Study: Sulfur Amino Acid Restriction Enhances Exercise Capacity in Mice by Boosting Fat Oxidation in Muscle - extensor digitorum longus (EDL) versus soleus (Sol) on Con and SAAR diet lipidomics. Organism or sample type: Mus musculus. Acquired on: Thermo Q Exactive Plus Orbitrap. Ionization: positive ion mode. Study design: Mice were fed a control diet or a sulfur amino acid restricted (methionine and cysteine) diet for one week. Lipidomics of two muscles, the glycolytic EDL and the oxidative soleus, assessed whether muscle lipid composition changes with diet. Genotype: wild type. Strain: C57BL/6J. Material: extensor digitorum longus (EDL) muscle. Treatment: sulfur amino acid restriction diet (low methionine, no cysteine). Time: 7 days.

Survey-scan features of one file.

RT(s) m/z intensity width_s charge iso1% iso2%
424 544.385 4.7e5 67 - - -
424 259.133 4.4e5 6 - - -
424 468.368 4.3e5 82 - - -
424 369.263 4.3e5 31 - - -
424 558.400 4.0e5 60 - - -
424 836.500 3.4e5 25 - - -
424 618.421 3.4e5 35 - - -
424 441.154 2.8e5 8 - - -
424 363.156 2.7e5 7 - - -
426 375.206 1.6e6 8 - - -
426 389.186 1.4e6 7 - - -
426 253.195 7.0e5 10 - - -
426 570.349 3.7e5 8 - - -
427 271.169 1.2e6 10 - - -
427 496.312 4.5e5 20 - - -
427 267.122 4.0e5 7 - - -
427 309.148 3.4e5 6 - - -
427 497.236 3.1e5 13 - - -
429 322.237 1.6e6 11 1 22 -
429 370.295 1.3e6 11 - - -
429 315.135 1.2e6 10 - - -
429 396.347 1.1e6 10 - - -
429 281.174 1.0e6 15 - - -
429 370.331 9.9e5 10 1 29 -
429 352.248 7.7e5 20 - - -
429 259.169 7.6e5 35 - - -
429 570.379 7.1e5 6 - - -
429 861.646 3.9e5 6 - - -
429 882.904 3.2e5 6 2 161 -
429 888.599 2.6e5 10 - - -
430 904.664 8.1e5 7 - - -
430 261.221 7.0e5 20 - - -
430 926.174 6.8e5 7 - - -
430 342.300 6.3e5 8 - - -
430 384.347 5.8e5 13 - - -
430 298.347 5.5e5 10 - - -
430 926.674 3.6e5 6 - - -
430 866.475 2.5e5 8 - - -
431 279.192 9.5e5 10 - - -
431 790.588 8.5e5 11 1 37 -
